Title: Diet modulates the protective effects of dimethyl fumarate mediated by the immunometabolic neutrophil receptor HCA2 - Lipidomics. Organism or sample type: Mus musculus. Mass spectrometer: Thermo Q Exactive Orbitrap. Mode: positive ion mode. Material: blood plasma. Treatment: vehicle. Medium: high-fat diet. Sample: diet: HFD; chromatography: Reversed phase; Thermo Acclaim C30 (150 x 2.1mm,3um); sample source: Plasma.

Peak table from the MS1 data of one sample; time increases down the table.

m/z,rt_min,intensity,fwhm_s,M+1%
614.623,17.98,2.2e6,9,47
688.599,17.98,8.7e5,10,47
1333.231,17.98,3.4e5,6,78
708.697,17.98,3.1e5,9,-
888.710,17.98,2.5e5,11,59
944.576,17.98,2.3e5,9,39
852.682,17.98,2.3e5,27,53
709.693,18.01,3.1e5,9,44
740.614,18.01,3.0e5,9,33
602.623,18.01,2.7e5,9,45
672.566,18.01,2.4e5,9,41
264.268,18.01,2.1e5,9,-
884.708,18.01,1.9e5,17,-
880.715,18.03,1.3e6,17,59
735.568,18.03,6.5e5,11,54
838.694,18.05,4.9e5,16,64
843.647,18.05,4.6e5,14,55
887.673,18.05,2.4e5,11,37
817.609,18.08,1.1e6,10,53
812.654,18.08,5.8e5,9,53
1361.206,18.08,3.8e5,9,91
862.712,18.08,2.4e5,9,53
816.604,18.08,2.2e5,10,-
833.582,18.08,2.1e5,10,-
1307.215,18.08,2.0e5,7,102
657.579,18.10,1.1e6,9,45
721.578,18.10,6.8e5,9,46
699.596,18.10,6.1e5,9,45
843.732,18.10,5.7e5,17,56
846.695,18.13,1.3e6,26,55
1128.858,18.13,4.0e5,14,77
711.569,18.16,3.4e6,19,52
671.576,18.16,2.8e5,25,-
971.711,18.18,3.7e5,17,-
872.710,18.21,1.6e6,25,56
1068.351,18.24,7.4e5,11,103
869.662,18.26,1.8e6,16,60
1014.787,18.26,4.6e5,16,63
1036.768,18.26,2.8e5,17,54
865.711,18.29,1.1e6,18,-
